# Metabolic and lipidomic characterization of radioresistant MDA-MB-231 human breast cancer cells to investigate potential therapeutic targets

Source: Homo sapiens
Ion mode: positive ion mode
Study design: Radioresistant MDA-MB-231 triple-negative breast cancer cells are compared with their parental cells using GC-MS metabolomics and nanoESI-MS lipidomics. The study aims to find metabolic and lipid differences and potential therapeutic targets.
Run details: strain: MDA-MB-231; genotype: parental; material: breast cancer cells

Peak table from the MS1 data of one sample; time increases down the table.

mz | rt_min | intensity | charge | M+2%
578.1 | 1.28 | 2.5e4 | - | -
759.3 | 1.28 | 2.5e4 | - | -
817.5 | 1.28 | 2.5e4 | - | -
612.7 | 1.28 | 2.5e4 | - | -
625.3 | 1.28 | 2.4e4 | - | -
832.6 | 1.28 | 2.3e4 | - | -
593.0 | 1.28 | 2.3e4 | - | -
593.2 | 1.28 | 2.3e4 | - | -
627.0 | 1.28 | 2.3e4 | 1 | -
626.3 | 1.28 | 2.3e4 | 1 | -
758.2 | 1.28 | 2.2e4 | - | -
631.1 | 1.28 | 2.2e4 | - | -
592.7 | 1.28 | 2.2e4 | - | -
576.3 | 1.28 | 2.2e4 | - | -
800.1 | 1.28 | 2.1e4 | - | -
599.1 | 1.28 | 2.1e4 | - | -
810.3 | 1.28 | 2.1e4 | 1 | -
676.3 | 1.28 | 2.1e4 | - | -
895.4 | 1.28 | 2.1e4 | - | -
895.9 | 1.28 | 2.1e4 | 1 | -
576.9 | 1.28 | 2.0e4 | - | -
796.6 | 1.28 | 2.0e4 | - | -
593.5 | 1.28 | 2.0e4 | - | -
576.6 | 1.28 | 2.0e4 | - | -
579.8 | 1.28 | 2.0e4 | - | -
684.3 | 1.28 | 2.0e4 | 1 | -
824.9 | 1.28 | 1.9e4 | 1 | -
706.4 | 1.28 | 1.9e4 | 1 | -
627.8 | 1.28 | 1.9e4 | 1 | -
596.6 | 1.28 | 1.9e4 | - | -
774.5 | 1.28 | 1.9e4 | - | -
577.5 | 1.28 | 1.8e4 | - | -
592.1 | 1.28 | 1.8e4 | - | -
809.6 | 1.28 | 1.8e4 | - | -
590.6 | 1.28 | 1.7e4 | - | -
719.4 | 1.28 | 1.7e4 | - | -
600.9 | 1.28 | 1.7e4 | - | -
575.6 | 1.28 | 1.7e4 | - | -
576.0 | 1.28 | 1.7e4 | - | -
537.0 | 1.28 | 1.7e4 | - | -
